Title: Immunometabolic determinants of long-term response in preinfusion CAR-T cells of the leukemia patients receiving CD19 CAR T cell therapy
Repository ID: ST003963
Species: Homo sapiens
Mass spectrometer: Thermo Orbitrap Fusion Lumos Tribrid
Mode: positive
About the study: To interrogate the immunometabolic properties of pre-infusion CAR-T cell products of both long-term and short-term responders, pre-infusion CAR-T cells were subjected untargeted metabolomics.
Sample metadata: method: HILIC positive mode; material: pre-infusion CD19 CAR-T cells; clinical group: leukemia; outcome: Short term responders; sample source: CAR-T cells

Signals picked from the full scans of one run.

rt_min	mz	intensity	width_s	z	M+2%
4.76	689.5591	3.8e5	4	1	12
4.76	178.2835	2.5e5	2	-	-
4.76	638.4391	1.4e5	3	-	-
4.77	152.0473	2.1e5	30	-	-
4.77	301.2851	1.1e5	8	-	-
4.77	530.2877	1.0e5	2	-	-
4.78	81.0446	3.2e5	11	-	-
4.78	482.3241	2.0e5	14	1	-
4.78	179.0353	1.2e5	22	-	-
4.78	154.0443	9.1e4	21	-	-
4.79	115.0865	4.4e5	3	-	-
4.79	196.1808	1.6e5	15	-	-
4.79	508.3762	1.1e5	3	-	-
4.81	75.0997	4.2e5	9	-	-
4.81	115.1229	3.2e5	5	-	-
4.82	466.3292	1.4e5	11	-	-
4.83	142.1339	8.1e5	4	1	-
4.84	125.1073	4.1e5	3	-	-
4.84	178.2839	2.6e5	2	-	-
4.84	544.3398	1.8e5	5	1	-
4.84	494.3606	1.2e5	3	-	-
4.84	480.3450	9.0e4	5	-	-
4.85	115.0865	4.8e5	2	-	-
4.85	111.0916	4.5e5	4	-	-
4.85	169.1335	8.9e4	19	-	-
4.85	146.1652	8.7e4	27	-	-
4.86	83.0603	6.4e5	6	-	-
4.86	367.0940	1.5e5	37	-	-
4.87	88.1120	1.5e5	5	-	-
4.87	649.5185	8.4e4	5	-	-
4.88	75.0997	5.0e5	4	-	-
4.88	546.3549	9.8e4	3	-	-
4.90	522.3555	7.6e5	3	1	-
4.90	115.0865	4.7e5	3	-	-
4.90	600.5072	1.1e5	3	-	-
4.90	302.1753	9.0e4	6	-	-
4.91	115.1229	4.3e5	3	-	-
4.91	87.0916	4.0e5	30	-	-
4.91	146.1540	3.8e5	22	-	-
4.91	178.2855	2.3e5	3	-	-
4.91	602.5226	1.2e5	4	-	-
4.92	520.3395	2.5e5	3	1	-
4.92	101.1073	2.1e5	6	-	-
4.92	526.2931	8.7e4	12	-	-
4.93	125.1073	4.4e5	6	-	-
4.93	136.0950	2.6e5	4	-	-
4.93	502.2929	2.0e5	5	1	-
4.94	74.0988	1.7e5	7	-	-
4.94	361.2736	8.8e4	4	-	-
4.94	115.0865	5.1e5	4	-	-
4.94	653.5502	3.8e5	8	1	-
4.94	655.5656	3.1e5	4	1	11
4.94	666.4342	3.0e5	5	1	-
4.94	422.1956	2.7e5	21	1	-
4.94	651.5348	2.7e5	8	1	-
4.94	178.1227	1.9e5	28	-	-
4.94	286.0729	1.5e5	8	-	-
4.94	438.2982	1.4e5	4	-	-
4.95	482.3606	2.1e5	3	1	-
4.95	216.0277	1.9e5	30	-	-
4.95	395.1957	1.8e5	17	1	-
4.95	341.3051	1.5e5	5	-	-
4.96	157.1335	1.6e5	17	-	-
4.97	111.0916	5.7e5	7	-	-
4.97	115.1229	3.8e5	9	-	-
4.97	599.5036	2.4e5	8	-	-
4.98	603.5350	7.4e5	4	1	-
4.98	788.5431	3.1e5	8	1	-
4.98	601.5192	2.8e5	4	-	-
4.98	605.5497	2.4e5	8	1	-
4.98	762.5275	2.2e5	8	1	-
4.99	790.5585	4.9e5	10	1	15
4.99	182.1652	2.4e5	7	-	-
4.99	577.5189	1.7e5	9	1	-
4.99	575.5035	1.3e5	8	1	-
4.99	652.4181	8.9e4	5	1	-
5.00	131.1178	5.9e5	29	-	-
5.00	392.2464	2.6e5	46	-	-
5.00	267.2068	1.5e5	17	-	-
5.01	210.1601	1.9e5	10	-	-
5.01	482.3243	1.6e5	4	1	-
5.02	102.0913	1.1e5	14	-	-
5.02	694.4651	9.7e4	5	-	-
5.02	480.3086	8.7e4	4	-	-
5.02	115.0865	5.3e5	4	-	-
5.02	101.1073	4.2e5	10	-	-
5.02	236.1759	1.4e5	7	-	-
5.04	454.2930	1.5e5	4	-	-
5.04	175.0012	1.0e5	35	-	-
5.05	262.1915	1.4e5	16	-	-
5.05	176.1394	1.0e5	21	-	-
5.06	83.0603	6.8e5	11	-	-
5.06	666.4339	3.9e5	4	1	-
5.08	196.1445	2.2e5	8	-	-
5.08	113.0457	1.0e5	11	-	-
5.09	116.1069	1.3e5	10	-	-
5.09	223.0827	8.5e4	38	-	-
5.10	131.1178	7.5e5	10	-	-
5.10	83.0603	6.8e5	2	1	-
5.10	157.9746	3.2e5	24	-	-
5.10	165.0509	2.5e5	27	-	-
5.10	262.0856	1.5e5	13	-	-
5.11	129.1022	5.8e5	11	-	-
5.11	125.1073	5.1e5	27	1	-
5.11	122.0812	4.2e5	8	-	-
5.11	143.1179	3.1e5	14	-	-
5.11	111.0552	2.0e5	20	-	-
5.11	386.1242	1.3e5	10	-	-
5.11	177.1387	1.3e5	24	-	-
5.11	537.8787	1.1e5	12	-	-
5.11	154.0863	9.8e4	16	-	-
5.12	200.9967	7.5e5	23	1	14
5.12	115.0865	6.0e5	5	-	-
5.12	359.1246	3.0e5	10	1	-
5.12	99.0916	2.3e5	6	-	-
5.12	184.0028	2.0e5	11	-	-
5.12	435.1795	1.5e5	28	-	-
5.12	324.1837	1.5e5	26	-	-
5.12	652.4173	1.2e5	5	1	-
5.12	137.1073	1.2e5	12	-	-
5.12	186.1602	1.1e5	4	-	-
5.12	205.0036	9.7e4	11	-	-
5.12	200.9682	9.7e4	10	-	-
5.12	432.1799	8.6e4	12	-	-
5.13	98.0712	3.1e5	3	-	-
5.13	175.9853	1.3e5	13	-	-
5.13	186.9932	1.3e5	12	-	-
5.13	201.9758	1.3e5	10	-	-
5.13	94.0650	9.6e4	63	-	-
5.13	128.1182	6.4e5	5	1	-
5.13	106.0862	2.0e5	22	-	-
5.13	180.1020	9.5e4	41	-	-
5.13	204.0196	8.5e4	7	-	-
5.14	158.0124	3.9e5	26	-	-
5.14	120.0808	2.2e5	9	-	-
5.14	261.0779	1.8e5	12	-	-
5.14	159.9700	1.2e5	18	-	-
5.14	200.0047	1.2e5	15	-	-
5.14	100.1120	1.2e5	9	-	-
5.14	247.1078	1.1e5	6	-	-
5.14	278.1054	9.9e4	10	-	-
5.14	174.9568	9.6e4	14	-	-
5.14	310.1681	9.5e4	16	-	-
5.15	144.1132	7.2e5	5	-	-
5.15	247.0939	3.6e5	11	1	-
5.15	100.0869	1.8e5	22	-	-
5.15	121.0760	1.2e5	5	-	-
5.15	372.9788	9.5e4	10	-	-
5.16	200.0231	2.1e5	19	-	-
5.16	197.1285	1.7e5	11	-	-
5.16	165.1386	1.6e5	5	-	-
5.17	71.0603	3.7e5	3	-	-
5.17	152.0706	3.5e5	22	-	-
5.17	182.1653	2.8e5	4	-	-
5.17	408.1798	1.6e5	14	1	-
5.17	241.2037	1.3e5	3	-	-
5.17	85.0760	1.0e5	28	-	-
5.17	610.3705	8.4e4	5	-	-
5.18	337.1427	5.6e5	17	1	-
5.18	87.0916	5.4e5	11	-	-
5.18	81.0446	2.9e5	28	-	-
5.18	73.0760	1.3e5	8	-	-
5.18	506.2163	8.3e4	18	-	-
5.19	129.1022	7.5e5	6	1	-
5.19	156.9840	2.3e5	5	-	-
5.19	182.0812	1.2e5	17	-	-
5.20	94.1355	1.2e5	6	-	-
5.21	112.0869	9.0e4	9	-	-
5.21	71.0603	8.4e5	4	1	-
5.21	112.0505	4.2e5	13	-	-
5.22	75.0997	1.0e6	13	-	-
5.22	236.1758	1.7e5	7	-	-
5.24	174.1601	1.1e5	5	-	-
5.25	141.1022	8.7e4	28	-	-
5.26	187.1078	1.5e5	18	-	-
5.28	129.1022	6.0e5	10	-	-
5.31	170.1287	3.6e5	5	1	-
5.32	83.0603	6.5e5	5	-	-
5.32	88.0756	2.6e5	6	-	-
5.32	104.1069	2.3e5	5	-	-
5.33	131.1178	6.1e5	5	-	-
5.33	87.0916	4.0e5	6	-	-
5.33	196.1445	1.6e5	7	-	-
5.33	166.0862	1.1e5	25	-	-
5.34	122.0964	8.0e5	20	-	-
5.35	156.1131	4.2e5	5	1	-
5.35	88.0756	3.3e5	3	-	-
5.35	100.0756	3.1e5	5	-	-
5.35	102.0913	1.3e5	6	-	-
5.37	178.2841	2.1e5	2	-	-
5.38	73.0760	1.6e5	5	-	-
5.39	87.0916	4.1e5	2	-	-
5.41	114.1025	1.1e5	5	-	-
5.43	131.1178	6.9e5	7	-	-
5.43	129.1022	5.5e5	3	-	-
5.43	87.0916	3.6e5	3	-	-
5.43	117.1133	1.7e5	2	-	-
5.43	361.2738	8.4e4	5	-	-
5.45	117.1134	2.6e5	3	-	-
5.45	327.1413	2.3e5	5	1	-
5.45	153.0903	1.7e5	4	-	-
5.46	269.0881	9.6e5	7	1	-
5.46	176.1394	1.3e5	6	-	-
5.48	81.0446	2.6e5	7	-	-
5.51	709.0724	9.8e5	13	1	-
5.51	179.0406	7.5e5	9	-	-
5.51	177.0435	7.3e5	12	-	-
5.51	338.0503	6.5e5	12	-	-
5.51	285.0471	6.5e5	9	-	-
5.51	340.0473	5.4e5	12	-	-
5.51	287.0441	4.0e5	9	-	-
5.51	283.0500	3.9e5	9	-	-
5.51	552.0600	3.5e5	10	-	-
5.51	554.0570	3.2e5	8	1	33
5.51	553.0586	2.9e5	11	-	-
5.51	269.9764	2.8e5	2	-	-
5.51	707.0754	2.6e5	10	-	-
5.51	336.0533	2.6e5	13	-	-
5.51	347.9537	2.5e5	2	-	-
5.51	499.0568	1.8e5	12	-	-
5.51	444.0568	1.7e5	12	-	-
5.51	393.0505	1.5e5	9	-	-
5.51	339.0487	1.5e5	12	-	-
5.51	289.0412	1.2e5	9	-	-
5.51	448.0509	1.2e5	10	-	-
5.51	607.0604	1.2e5	10	-	-
5.51	337.0516	9.7e4	8	-	-
5.51	606.0620	9.7e4	8	-	-
5.51	447.0521	9.0e4	7	-	-
5.51	232.0438	8.8e4	10	-	-
5.51	660.0639	8.5e4	14	-	-
5.53	131.1178	5.5e5	2	-	-
5.53	87.0916	3.4e5	7	-	-
5.53	178.2840	1.9e5	3	-	-
5.53	364.5519	1.0e5	4	-	-
5.53	174.1601	9.4e4	7	-	-
5.53	129.1022	5.0e5	7	-	-
5.53	90.0913	2.3e5	38	-	-
5.53	551.0615	2.2e5	12	-	-
5.53	446.0537	2.1e5	11	-	-
5.53	181.0377	2.0e5	10	-	-
5.53	342.0444	1.9e5	10	-	-
5.53	391.0536	1.6e5	7	-	-
5.53	497.0597	1.5e5	12	-	-
5.53	89.0345	1.4e5	18	-	-
5.53	365.5503	1.4e5	6	-	-
5.53	501.0539	1.3e5	9	-	-
5.53	658.0665	8.5e4	12	-	-
5.53	472.5552	8.5e4	4	-	-
5.54	95.0603	2.6e5	15	-	-
5.56	101.0709	9.8e5	3	1	-
5.56	721.0545	1.2e5	13	-	-
5.56	104.0577	9.7e4	9	-	-
5.57	714.0646	2.2e5	13	-	-
5.57	716.0618	1.7e5	12	-	-
5.57	550.0631	1.7e5	9	-	-
5.57	114.1025	1.4e5	9	-	-
5.58	605.0632	1.3e5	11	-	-
5.59	118.1226	9.8e4	7	-	-
5.60	121.0841	5.0e5	7	1	-
5.60	104.1027	4.7e5	4	-	-
5.60	105.1038	3.1e5	6	-	-
5.60	209.1134	1.8e5	6	-	-
5.60	105.1131	1.5e5	7	-	-
5.60	178.2828	1.4e5	4	-	-
5.60	104.1148	1.1e5	5	-	-
5.61	207.1129	3.2e5	6	-	-
5.61	162.1107	1.5e5	6	-	-
5.62	98.0712	5.0e5	2	-	-
5.62	120.0807	3.1e5	9	-	-
5.62	347.9537	3.1e5	4	1	-
5.62	81.0446	2.5e5	7	-	-
5.62	134.1175	1.4e5	5	-	-
5.62	503.9085	1.3e5	4	-	-
5.62	425.9309	1.3e5	5	-	-
5.62	246.1701	1.2e5	8	-	-
5.62	258.9754	8.6e4	4	-	-
5.63	88.0756	3.6e5	3	-	-
5.63	156.1131	3.5e5	8	-	-
5.63	269.9764	2.9e5	4	-	-
5.64	131.1178	5.8e5	7	-	-
5.65	87.0916	3.1e5	10	-	-
5.68	122.0964	6.9e5	8	-	-
5.68	328.1238	3.5e5	5	1	-
5.68	178.2827	1.8e5	2	-	-
5.68	182.0812	1.2e5	5	-	-
5.68	346.1321	9.5e4	6	-	-
5.68	432.1797	9.5e4	6	-	-
5.68	154.0863	9.1e4	8	-	-
5.68	217.1182	9.1e4	5	-	-
5.69	364.1423	1.2e5	5	-	-
5.70	337.1427	5.7e5	5	1	-
5.70	152.0706	5.1e5	8	-	-
5.70	193.0019	3.4e5	6	-	-
5.70	122.0811	3.2e5	5	-	-
5.70	207.0175	2.7e5	6	-	-
5.70	112.0505	2.5e5	7	-	-
5.70	170.1287	2.4e5	12	1	-
5.70	408.1798	2.3e5	7	1	-
5.70	80.9478	2.3e5	5	-	-
5.70	197.1284	1.9e5	7	-	-
5.70	105.0658	1.7e5	5	-	-
5.70	284.0990	1.6e5	6	-	-
5.70	209.0129	1.3e5	6	-	-
5.70	581.8848	1.3e5	3	-	-
5.70	349.0531	1.1e5	4	-	-
5.70	194.9973	1.1e5	6	-	-
5.70	137.1072	1.1e5	8	-	-
5.70	174.0386	9.8e4	3	-	-
5.70	178.9863	9.8e4	8	-	-
5.70	113.0457	8.5e4	7	-	-
5.71	131.1178	6.3e5	8	-	-
5.71	97.0760	5.3e5	8	-	-
5.71	173.1284	4.8e5	11	1	-
5.71	247.0939	1.9e5	5	1	-
5.71	200.9682	1.2e5	4	-	-
5.71	100.0869	1.2e5	9	-	-
5.71	130.0975	1.0e5	3	-	-
5.71	435.1795	9.0e4	32	-	-
5.72	333.0793	4.0e5	5	1	-
5.72	359.1245	3.5e5	4	-	-
5.72	210.9931	2.1e5	5	-	-
5.72	165.9909	1.5e5	6	-	-
5.72	166.0862	1.3e5	7	-	-
5.72	506.2163	8.5e4	6	-	-
5.72	252.0197	5.3e5	6	1	-
5.72	228.0198	2.4e5	5	-	-
5.72	111.0552	1.9e5	19	-	-
5.72	208.9344	1.8e5	4	-	-
5.72	430.1617	1.4e5	4	-	-
5.72	229.0038	1.2e5	6	-	-
5.72	214.9838	1.2e5	4	-	-
5.72	230.9165	1.2e5	4	-	-
5.72	310.1682	1.1e5	6	-	-
5.72	96.9217	9.7e4	4	-	-
5.72	386.1244	9.2e4	4	-	-
5.72	457.1615	9.0e4	4	-	-
5.72	82.9448	8.3e4	5	-	-
5.73	81.0446	2.6e5	6	-	-
5.73	182.1087	1.2e5	5	-	-
5.74	176.1394	2.6e5	8	-	-
5.77	531.2062	1.2e5	4	-	-
5.78	153.0902	6.4e5	5	1	29
5.78	117.1134	6.3e5	6	-	-
5.78	173.0331	4.9e5	4	-	-
5.78	156.0066	2.9e5	3	-	-
5.78	175.0286	2.0e5	3	-	-
5.78	197.0332	1.3e5	3	-	-
5.78	341.1497	1.0e5	4	-	-
5.78	343.1467	8.7e4	3	-	-
5.78	175.0721	8.5e4	4	-	-
5.79	95.0603	2.2e5	4	-	-
5.79	214.0597	1.8e5	3	-	-
5.79	237.0474	1.4e5	4	-	-
5.79	291.1075	1.4e5	4	-	-
5.79	158.0020	1.1e5	3	-	-
5.79	117.0189	9.4e4	5	-	-
5.79	247.1200	8.8e4	4	-	-
5.80	81.0446	2.8e5	16	-	-
5.80	179.0353	9.8e4	6	-	-
5.82	87.0916	3.3e5	5	1	-
5.83	112.0505	2.5e5	6	-	-
5.83	244.0929	1.2e5	6	-	-
5.84	122.0964	6.5e5	6	-	-
5.84	168.1495	1.1e5	7	-	-
5.85	266.0748	1.4e5	6	-	-
5.85	191.0486	1.1e5	5	-	-
5.86	131.1178	6.4e5	5	-	-
5.86	187.1441	9.7e4	12	-	-
5.87	130.1590	9.0e5	16	-	-
5.87	114.1025	3.0e5	3	-	-
5.87	100.0868	2.7e5	3	-	-
5.87	209.0129	9.6e4	11	-	-
5.88	152.0473	3.2e5	51	-	-
5.89	124.0523	3.0e5	24	-	-
5.89	210.1003	1.2e5	23	-	-
5.89	194.9973	1.1e5	10	-	-
5.90	207.0175	2.3e5	13	-	-
5.90	367.0940	1.6e5	13	-	-
5.90	200.9682	1.1e5	22	-	-
5.90	352.2149	9.4e4	42	-	-
5.90	178.9863	8.7e4	10	-	-
5.91	101.0709	8.3e5	7	-	-
5.91	97.0759	4.3e5	4	-	-
5.91	193.0019	2.3e5	12	-	-
5.91	165.9909	1.3e5	12	-	-
5.92	214.9837	1.2e5	10	-	-
5.94	131.1178	6.3e5	4	-	-
5.94	71.0603	2.7e5	4	-	-
5.94	118.1226	3.6e5	6	-	-
5.94	140.1181	1.5e5	6	-	-
5.95	103.0865	9.0e5	2	1	-
5.95	83.0603	5.8e5	4	-	-
5.95	80.9478	3.5e5	10	-	-
5.95	131.1623	1.1e5	14	-	-
5.95	102.0913	1.0e5	6	-	-
5.96	120.1019	3.6e5	4	-	-
5.96	324.1837	1.7e5	44	-	-
5.96	230.9165	1.6e5	30	-	-
5.96	82.9448	1.3e5	9	-	-
